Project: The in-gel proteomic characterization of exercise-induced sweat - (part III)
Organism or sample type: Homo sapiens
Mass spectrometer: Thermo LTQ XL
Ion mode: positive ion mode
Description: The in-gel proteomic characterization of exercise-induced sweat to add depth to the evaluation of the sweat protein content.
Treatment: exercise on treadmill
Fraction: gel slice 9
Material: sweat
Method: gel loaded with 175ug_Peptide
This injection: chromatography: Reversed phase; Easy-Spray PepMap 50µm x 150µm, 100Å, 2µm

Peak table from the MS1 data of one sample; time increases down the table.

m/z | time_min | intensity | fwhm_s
802.371 | 21.19 | 5.1e3 | 98
355.162 | 21.19 | 3.9e3 | 186
431.273 | 21.34 | 7.0e3 | 89
741.373 | 21.34 | 6.9e3 | 186
544.357 | 21.34 | 5.8e3 | 142
633.284 | 21.34 | 5.2e3 | 62
731.333 | 21.34 | 5.2e3 | 107
849.414 | 21.34 | 4.1e3 | 124
505.171 | 21.34 | 4.0e3 | 124
643.341 | 21.34 | 3.7e3 | 35
1265.564 | 21.34 | 3.4e3 | 62
414.210 | 21.34 | 2.9e3 | 124
714.426 | 21.49 | 6.3e3 | 71
1132.475 | 21.49 | 5.9e3 | 124
722.328 | 21.49 | 5.2e3 | 178
825.458 | 21.49 | 3.6e3 | 62
701.349 | 21.49 | 3.3e3 | 133
801.410 | 21.49 | 3.2e3 | 71
401.240 | 21.49 | 3.2e3 | 152
402.964 | 21.49 | 1.9e3 | 62
377.113 | 21.64 | 8.4e3 | 133
589.260 | 21.64 | 7.1e3 | 134
655.286 | 21.64 | 5.3e3 | 62
546.263 | 21.64 | 5.0e3 | 222
784.421 | 21.64 | 3.5e3 | 213
660.297 | 21.78 | 7.6e3 | 133
778.424 | 21.78 | 3.6e3 | 62
556.312 | 21.78 | 3.5e3 | 186
359.102 | 21.78 | 3.3e3 | 187
606.328 | 21.78 | 2.3e3 | 124
684.324 | 21.93 | 3.8e3 | 125
774.272 | 21.93 | 2.5e3 | 54
518.222 | 22.08 | 6.8e3 | 143
673.279 | 22.08 | 3.2e3 | 152
676.293 | 22.08 | 2.9e3 | 98
531.093 | 22.08 | 2.9e3 | 116
762.395 | 22.23 | 6.3e3 | 214
752.289 | 22.23 | 4.6e3 | 222
700.376 | 22.23 | 3.1e3 | 161
632.392 | 22.37 | 4.4e3 | 97
722.308 | 22.53 | 5.8e3 | 243
792.359 | 22.53 | 3.4e3 | 80
360.914 | 22.53 | 2.3e3 | 71
447.185 | 22.68 | 7.0e3 | 149
758.299 | 22.68 | 3.2e3 | 177
1117.448 | 22.68 | 2.6e3 | 44
835.347 | 22.81 | 4.9e3 | 92
393.298 | 22.81 | 4.4e3 | 62
472.251 | 22.81 | 4.3e3 | 62
371.102 | 22.81 | 3.0e3 | 207
803.410 | 22.96 | 8.6e3 | 81
534.276 | 22.96 | 8.0e3 | 44
1099.482 | 22.96 | 8.0e3 | 53
819.376 | 22.96 | 6.5e3 | 44
1089.529 | 22.96 | 6.4e3 | 45
545.268 | 22.96 | 6.0e3 | 35
357.177 | 22.96 | 5.7e3 | 44
542.259 | 22.96 | 5.6e3 | 44
643.351 | 22.96 | 4.4e3 | 62
1070.527 | 22.96 | 4.4e3 | 36
370.883 | 22.96 | 3.2e3 | 151
564.275 | 22.96 | 2.3e3 | 80
406.108 | 23.11 | 2.1e3 | 71
582.287 | 23.11 | 2.0e3 | 80
393.059 | 23.11 | 1.7e3 | 92
446.040 | 23.27 | 4.7e3 | 162
462.086 | 23.27 | 3.0e3 | 103
413.267 | 23.27 | 2.9e3 | 134
508.987 | 23.42 | 5.5e3 | 171
459.015 | 23.42 | 4.2e3 | 189
376.148 | 23.42 | 4.1e3 | 162
516.005 | 23.42 | 3.4e3 | 125
383.008 | 23.56 | 6.2e3 | 144
379.906 | 23.56 | 3.6e3 | 109
1067.445 | 23.71 | 4.0e3 | 56
422.063 | 23.71 | 3.7e3 | 78
594.981 | 23.71 | 3.1e3 | 108
458.261 | 23.71 | 2.3e3 | 119
353.219 | 23.71 | 1.8e3 | 61
487.005 | 23.87 | 6.2e3 | 126
457.057 | 23.87 | 5.6e3 | 163
622.323 | 23.87 | 4.9e3 | 100
482.965 | 23.87 | 2.6e3 | 43
476.291 | 23.87 | 2.5e3 | 115
524.952 | 23.87 | 2.2e3 | 82
427.006 | 23.87 | 2.0e3 | 46
459.036 | 23.95 | 8.1e3 | 96
1073.560 | 23.95 | 4.3e3 | 34
610.946 | 23.95 | 4.3e3 | 82
1134.425 | 23.95 | 2.9e3 | 52
603.914 | 23.95 | 2.4e3 | 25
553.911 | 23.95 | 2.3e3 | 61
722.327 | 23.95 | 1.9e3 | 43
502.970 | 24.03 | 8.5e3 | 104
476.973 | 24.03 | 4.0e3 | 82
457.984 | 24.03 | 3.6e3 | 100
616.963 | 24.03 | 3.0e3 | 91
572.999 | 24.03 | 2.8e3 | 34
517.934 | 24.03 | 2.7e3 | 118
468.995 | 24.03 | 2.5e3 | 144
578.951 | 24.03 | 2.3e3 | 87
543.325 | 24.13 | 8.2e3 | 131
1162.373 | 24.13 | 2.7e3 | 22
488.981 | 24.21 | 8.8e3 | 136
498.937 | 24.21 | 4.1e3 | 127
548.902 | 24.21 | 4.0e3 | 135
480.988 | 24.21 | 3.7e3 | 82
1158.614 | 24.21 | 3.6e3 | 17
604.092 | 24.21 | 3.1e3 | 101
485.983 | 24.21 | 2.5e3 | 66
447.013 | 24.21 | 2.4e3 | 82
504.966 | 24.21 | 2.2e3 | 45
496.960 | 24.29 | 6.1e3 | 145
423.055 | 24.29 | 5.0e3 | 162
473.970 | 24.29 | 4.0e3 | 100
479.966 | 24.29 | 3.5e3 | 91
447.972 | 24.29 | 3.4e3 | 82
626.919 | 24.29 | 3.3e3 | 127
587.942 | 24.31 | 6.0e3 | 189
443.029 | 24.31 | 4.4e3 | 85
473.957 | 24.31 | 3.2e3 | 64
385.004 | 24.31 | 2.8e3 | 42
547.895 | 24.31 | 2.7e3 | 87
509.926 | 24.31 | 2.6e3 | 109
413.266 | 24.31 | 1.9e3 | 24
457.927 | 24.37 | 4.7e3 | 37
395.940 | 24.38 | 5.9e3 | 180
943.522 | 24.38 | 4.7e3 | 17
500.975 | 24.38 | 4.2e3 | 45
461.002 | 24.38 | 3.5e3 | 153
738.273 | 24.38 | 2.8e3 | 64
465.023 | 24.42 | 7.0e3 | 109
1025.475 | 24.42 | 3.9e3 | 16
518.943 | 24.48 | 4.8e3 | 171
532.937 | 24.48 | 3.4e3 | 109
377.944 | 24.48 | 2.9e3 | 109
419.995 | 24.48 | 2.9e3 | 44
469.976 | 24.48 | 2.9e3 | 118
554.919 | 24.48 | 2.7e3 | 153
803.411 | 24.48 | 2.1e3 | 25
393.141 | 24.63 | 7.9e3 | 40
1134.466 | 24.63 | 7.4e3 | 40
1127.494 | 24.63 | 6.5e3 | 45
435.151 | 24.63 | 5.9e3 | 40
665.362 | 24.63 | 4.7e3 | 27
571.965 | 24.63 | 3.4e3 | 34
885.359 | 24.63 | 3.2e3 | 53
393.298 | 24.78 | 3.7e3 | 55
372.950 | 24.78 | 2.5e3 | 79
686.356 | 25.08 | 6.5e3 | 45
436.002 | 25.08 | 6.1e3 | 136
425.990 | 25.23 | 3.9e3 | 109
353.219 | 25.38 | 7.3e3 | 71
371.229 | 25.38 | 7.2e3 | 54
813.111 | 25.53 | 7.8e3 | 120
762.409 | 25.53 | 5.8e3 | 44
443.741 | 25.53 | 4.9e3 | 62
422.687 | 25.53 | 4.5e3 | 80
891.427 | 25.53 | 4.2e3 | 62
708.140 | 25.68 | 9.0e3 | 208
707.371 | 25.68 | 8.5e3 | 53
351.203 | 25.68 | 8.5e3 | 44
1181.524 | 25.68 | 8.2e3 | 36
901.163 | 25.68 | 7.9e3 | 89
724.117 | 25.68 | 7.3e3 | 198
1206.432 | 25.68 | 7.0e3 | 36
657.289 | 25.68 | 6.9e3 | 36
440.214 | 25.68 | 6.8e3 | 62
589.243 | 25.68 | 6.2e3 | 36
557.293 | 25.68 | 5.9e3 | 36
427.243 | 25.68 | 5.7e3 | 53
580.774 | 25.68 | 5.6e3 | 36
381.177 | 25.68 | 5.5e3 | 80
379.198 | 25.68 | 5.0e3 | 62
1521.848 | 25.68 | 4.9e3 | 80
353.183 | 25.68 | 4.9e3 | 44
471.036 | 25.68 | 4.7e3 | 165
615.213 | 25.68 | 4.5e3 | 44
396.224 | 25.68 | 4.3e3 | 53
493.277 | 25.68 | 4.2e3 | 80
582.259 | 25.68 | 4.1e3 | 44
454.266 | 25.68 | 4.0e3 | 116
653.362 | 25.68 | 3.6e3 | 44
588.255 | 25.83 | 7.1e3 | 62
360.156 | 25.83 | 6.3e3 | 53
680.326 | 25.83 | 6.2e3 | 53
604.223 | 25.83 | 6.1e3 | 53
585.249 | 25.83 | 5.9e3 | 53
598.319 | 25.83 | 5.5e3 | 44
605.352 | 25.83 | 5.2e3 | 36
385.188 | 25.83 | 4.6e3 | 36
600.234 | 25.83 | 4.5e3 | 36
604.092 | 25.83 | 4.4e3 | 81
591.264 | 25.83 | 4.0e3 | 71
569.281 | 25.98 | 5.6e3 | 36
1006.134 | 25.98 | 4.8e3 | 80
444.025 | 25.98 | 4.0e3 | 71
392.728 | 26.12 | 5.1e3 | 44
602.077 | 26.12 | 3.4e3 | 89
473.090 | 26.12 | 3.3e3 | 165
